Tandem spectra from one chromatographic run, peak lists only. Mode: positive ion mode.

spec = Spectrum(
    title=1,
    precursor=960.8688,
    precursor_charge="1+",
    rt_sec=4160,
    peak_list={
    309.252: 0.138,
    311.285: 0.023,
    395.271: 0.039,
    657.530: 0.022,
    661.851: 0.032,
    680.286: 0.023,
    690.188: 0.035,
    708.203: 0.026,
    733.553: 0.036,
    800.864: 0.025,
    834.844: 0.031,
    841.960: 0.023,
    876.855: 0.029,
    898.177: 0.036,
    902.714: 0.023,
    925.957: 0.490,
    942.924: 0.174,
    943.853: 1.000
}
)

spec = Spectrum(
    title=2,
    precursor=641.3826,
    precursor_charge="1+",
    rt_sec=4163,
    peak_list={
    194.998: 0.821,
    267.115: 0.104,
    283.341: 0.307,
    311.369: 0.121,
    480.670: 0.192,
    507.501: 0.129,
    508.555: 0.406,
    522.717: 0.095,
    580.496: 0.100,
    581.512: 0.084,
    583.522: 0.161,
    585.388: 0.157,
    596.273: 0.089,
    605.370: 0.143,
    606.545: 0.115,
    622.628: 0.526,
    623.604: 1.000,
    624.610: 0.415
}
)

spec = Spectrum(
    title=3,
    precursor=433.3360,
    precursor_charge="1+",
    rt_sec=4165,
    peak_list={
    85.093: 0.388,
    99.118: 0.184,
    127.065: 0.733,
    141.123: 0.798,
    148.989: 0.286,
    210.981: 0.049,
    275.131: 1.000,
    287.897: 0.052,
    289.126: 0.827,
    293.153: 0.344,
    307.161: 0.269,
    319.167: 0.042,
    320.968: 0.344,
    322.928: 0.161,
    335.328: 0.041,
    377.132: 0.067,
    415.425: 0.378,
    416.280: 0.229
}
)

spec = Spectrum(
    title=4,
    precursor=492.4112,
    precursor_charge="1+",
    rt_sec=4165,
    peak_list={
    95.087: 0.845,
    149.024: 1.000,
    188.976: 0.429,
    228.233: 0.655,
    422.700: 0.411,
    448.080: 0.530
}
)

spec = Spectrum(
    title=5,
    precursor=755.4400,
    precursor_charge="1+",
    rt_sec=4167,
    peak_list={
    340.058: 0.129,
    341.067: 0.105,
    342.043: 0.087,
    361.357: 0.255,
    379.346: 0.586,
    380.440: 0.297,
    381.397: 0.624,
    454.423: 0.067,
    481.543: 0.089,
    482.500: 0.075,
    538.720: 0.082,
    561.630: 0.076,
    580.612: 0.093,
    614.683: 0.051,
    695.725: 0.088,
    720.718: 0.053,
    737.005: 0.183,
    738.220: 1.000
}
)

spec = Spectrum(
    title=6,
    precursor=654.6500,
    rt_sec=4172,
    peak_list={
    213.226: 0.152,
    227.199: 0.131,
    241.199: 0.373,
    255.247: 0.077,
    269.255: 0.125,
    395.431: 0.051,
    423.504: 0.257,
    437.497: 0.108,
    451.487: 1.000,
    465.561: 0.291,
    479.542: 0.660,
    493.510: 0.050,
    507.553: 0.058,
    599.425: 0.046,
    619.752: 0.041,
    636.769: 0.694,
    637.548: 0.641,
    654.656: 0.237
}
)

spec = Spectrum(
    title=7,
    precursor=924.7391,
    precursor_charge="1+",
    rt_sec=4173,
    peak_list={
    261.108: 0.113,
    283.345: 0.117,
    423.401: 0.228,
    451.434: 0.125,
    479.573: 0.273,
    483.466: 0.191,
    577.744: 0.193,
    603.434: 0.187,
    651.603: 0.179,
    671.253: 0.130,
    862.057: 0.214,
    866.705: 0.161,
    871.745: 0.149,
    894.520: 0.204,
    906.273: 0.140,
    907.009: 1.000,
    907.887: 0.351,
    915.528: 0.112
}
)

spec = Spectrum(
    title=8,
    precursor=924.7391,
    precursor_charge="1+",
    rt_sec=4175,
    peak_list={
    455.540: 0.198,
    479.506: 0.353,
    525.414: 0.200,
    549.696: 0.267,
    577.679: 0.361,
    625.552: 0.417,
    721.724: 0.243,
    749.863: 0.283,
    777.876: 0.395,
    789.944: 0.242,
    847.881: 0.199,
    861.898: 0.553,
    866.855: 0.263,
    883.063: 0.193,
    889.173: 0.238,
    890.219: 0.216,
    906.896: 1.000,
    908.023: 0.860
}
)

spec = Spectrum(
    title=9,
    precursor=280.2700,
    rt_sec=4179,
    peak_list={
    95.087: 0.052,
    109.102: 0.067,
    114.093: 0.044,
    123.118: 0.049,
    128.108: 0.038,
    135.118: 0.037,
    137.134: 0.034,
    142.124: 0.037,
    147.118: 0.035,
    149.134: 0.041,
    151.150: 0.037,
    156.140: 0.035,
    165.165: 0.055,
    179.181: 0.039,
    184.172: 0.031,
    245.229: 0.324,
    263.240: 0.566,
    280.267: 1.000
}
)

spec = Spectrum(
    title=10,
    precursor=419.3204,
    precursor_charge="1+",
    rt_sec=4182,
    peak_list={
    85.094: 0.245,
    107.052: 0.058,
    127.067: 0.746,
    141.150: 0.182,
    149.092: 0.177,
    167.062: 0.060,
    195.129: 0.101,
    247.249: 0.070,
    261.266: 0.143,
    275.131: 1.000,
    279.232: 0.096,
    289.242: 0.291,
    293.236: 0.227,
    331.350: 0.059,
    359.297: 0.256,
    363.199: 0.056,
    401.470: 0.562,
    402.268: 0.112
}
)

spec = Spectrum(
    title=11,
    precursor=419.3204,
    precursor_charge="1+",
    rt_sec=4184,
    peak_list={
    71.105: 0.146,
    107.034: 0.054,
    113.144: 0.072,
    127.082: 0.677,
    141.180: 0.178,
    149.090: 0.292,
    167.059: 0.120,
    177.192: 0.056,
    261.245: 0.178,
    275.134: 1.000,
    289.261: 0.184,
    293.217: 0.374,
    307.281: 0.046,
    337.204: 0.041,
    359.332: 0.101,
    373.402: 0.045,
    401.347: 0.691,
    402.448: 0.157
}
)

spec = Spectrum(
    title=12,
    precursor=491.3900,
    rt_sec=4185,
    peak_list={
    151.127: 0.053,
    365.366: 0.049,
    378.322: 0.047,
    379.331: 0.082,
    393.356: 0.053,
    403.287: 0.089,
    417.672: 0.054,
    419.480: 0.129,
    431.473: 0.121,
    433.471: 0.086,
    434.518: 0.051,
    435.410: 0.105,
    437.525: 0.048,
    452.936: 0.059,
    455.028: 0.062,
    463.500: 0.069,
    473.496: 1.000,
    474.454: 0.266
}
)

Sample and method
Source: Mus musculus
Acquired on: LTQ Orbitrap Velos
Preparation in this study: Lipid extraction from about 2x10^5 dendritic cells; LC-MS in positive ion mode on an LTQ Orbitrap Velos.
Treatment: mock inoculum
Method: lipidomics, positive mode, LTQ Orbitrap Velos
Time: 8 h
Material: dendritic cells
Data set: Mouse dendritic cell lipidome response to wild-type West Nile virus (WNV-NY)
